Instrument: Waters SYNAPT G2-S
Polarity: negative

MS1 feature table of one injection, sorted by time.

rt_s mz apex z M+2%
372 300.910 3.4e2 - -
372 528.856 3.1e2 - -
372 160.040 3.0e2 - -
372 376.906 2.7e2 - -
372 576.861 2.7e2 - -
372 451.885 2.4e2 - -
372 648.821 2.3e2 - -
372 420.906 2.2e2 - -
372 87.009 2.2e2 - -
372 634.800 2.1e2 - -
373 178.949 4.7e2 - -
373 255.234 4.6e2 - -
373 114.989 3.5e2 - -
374 172.958 6.1e2 - -
374 164.928 4.8e2 - -
374 281.249 4.6e2 - -
374 468.896 2.5e2 - -
374 157.087 2.4e2 - -
375 232.925 8.4e2 - -
375 176.930 3.0e2 - -
375 240.929 2.6e2 - -
375 284.267 2.3e2 - -
376 430.840 2.5e2 - -
376 308.890 2.5e2 - -
376 494.909 2.4e2 - -
376 670.812 2.3e2 - -
377 162.956 2.6e2 - -
377 160.977 2.3e2 - -
377 528.862 2.3e2 - -
377 396.889 2.0e2 - -
378 125.097 9.7e2 - -
378 345.054 8.8e2 - -
378 481.029 5.8e2 - -
378 617.001 2.7e2 - -
378 834.525 2.3e2 - -
378 184.877 2.1e2 - -
379 413.040 7.0e2 - -
379 549.015 3.5e2 - -
379 89.025 3.4e2 - -
379 339.037 3.0e2 - -
379 181.976 2.9e2 - -
379 534.870 2.9e2 - -
379 176.960 2.7e2 - -
379 578.870 2.7e2 - -
379 379.918 2.6e2 - -
379 724.863 2.5e2 - -
379 169.087 2.4e2 - -
380 574.266 3.2e2 - -
380 324.120 2.6e2 - -
380 195.912 2.3e2 - -
380 118.967 2.2e2 - -
380 324.897 2.1e2 - -
380 308.917 2.0e2 - -
382 175.097 1.2e3 - -
382 243.085 9.2e2 - -
382 305.056 4.6e2 - -
382 254.916 2.8e2 - -
382 650.867 2.6e2 - -
383 360.239 1.0e3 - -
383 616.820 2.8e2 - -
384 281.139 1.5e3 - -
384 349.127 3.1e2 - -
384 835.527 2.1e2 - -
385 512.267 1.5e3 - -
385 544.257 1.3e3 - -
385 580.253 3.7e2 - -
386 568.203 1.3e3 - -
386 515.231 8.1e2 - -
386 916.189 8.0e2 1 -
386 552.230 7.3e2 - -
386 613.198 5.7e2 - -
386 740.229 5.6e2 - -
386 514.857 3.8e2 - -
386 844.188 3.6e2 - -
386 663.182 3.3e2 - -
386 731.164 3.2e2 - -
386 282.252 2.3e2 - -
387 734.211 1.5e3 1 -
387 640.226 1.4e3 1 35
387 599.262 1.3e3 1 -
387 515.115 1.1e3 - -
387 682.194 9.9e2 1 -
387 802.202 9.6e2 1 -
387 496.273 9.6e2 - -
387 516.214 8.1e2 - -
387 636.191 6.5e2 - -
387 515.034 5.6e2 - -
387 672.241 5.3e2 1 -
387 750.177 5.0e2 - -
387 583.345 2.6e2 - -
388 614.207 1.3e3 - -
388 515.207 1.2e3 - -
388 708.216 1.1e3 1 -
388 990.190 9.5e2 1 -
388 776.203 7.8e2 - -
388 515.138 7.0e2 - -
388 604.254 6.3e2 - -
388 870.191 3.9e2 - -
388 762.272 2.8e2 - -
389 778.199 3.1e2 - -
